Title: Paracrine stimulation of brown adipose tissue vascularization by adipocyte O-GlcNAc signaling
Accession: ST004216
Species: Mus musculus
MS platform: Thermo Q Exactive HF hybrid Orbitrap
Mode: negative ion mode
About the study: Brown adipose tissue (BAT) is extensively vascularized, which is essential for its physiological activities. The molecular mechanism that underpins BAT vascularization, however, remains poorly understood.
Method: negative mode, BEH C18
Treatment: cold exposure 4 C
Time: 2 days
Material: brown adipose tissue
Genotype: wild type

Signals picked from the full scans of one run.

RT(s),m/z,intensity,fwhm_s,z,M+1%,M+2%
593,392.3166,1.5e5,3,-,-,-
593,530.3012,6.6e4,5,-,-,-
593,135.3355,4.1e4,2,-,-,-
593,221.1546,3.5e4,8,-,-,-
593,112.0517,3.4e4,241,-,-,-
593,568.3260,3.2e4,5,-,-,-
594,822.5673,3.3e5,3,1,49,-
594,135.0848,2.5e5,3,-,-,-
594,325.6026,2.4e5,4,-,-,-
594,328.8753,2.1e5,4,-,-,-
594,82.0613,1.7e5,3,-,-,-
594,640.3477,1.6e5,4,1,39,-
594,677.4573,1.4e5,3,1,68,-
594,1035.6642,1.2e5,2,1,51,-
594,135.0864,7.6e4,3,-,-,-
594,326.5983,7.1e4,3,-,-,-
594,659.5088,6.1e4,4,1,39,-
594,302.9834,5.9e4,4,-,-,-
594,82.3113,5.8e4,3,-,-,-
594,224.0692,4.0e4,2,-,-,-
594,539.4786,3.2e4,2,-,-,-
594,227.1288,3.1e4,12,-,-,-
594,313.2751,3.1e4,5,-,-,-
594,264.1683,2.6e4,6,-,-,-
594,145.0871,2.1e4,12,-,-,-
594,328.2247,3.5e5,3,-,-,-
594,191.1806,1.1e5,3,-,-,-
594,947.6148,1.1e5,2,1,75,-
594,373.2390,7.6e4,4,-,-,-
594,328.8664,7.5e4,3,-,-,-
594,325.6110,7.0e4,3,-,-,-
594,229.1960,6.1e4,2,-,-,-
594,890.5554,5.1e4,3,-,-,-
594,557.3212,4.1e4,3,-,-,-
594,958.6182,3.2e4,4,-,-,-
594,99.0087,2.7e4,7,-,-,-
594,152.9959,2.6e4,5,-,-,-
594,215.0098,2.5e4,18,-,-,-
595,559.3790,2.4e5,4,1,30,-
595,113.0714,1.9e5,2,-,-,-
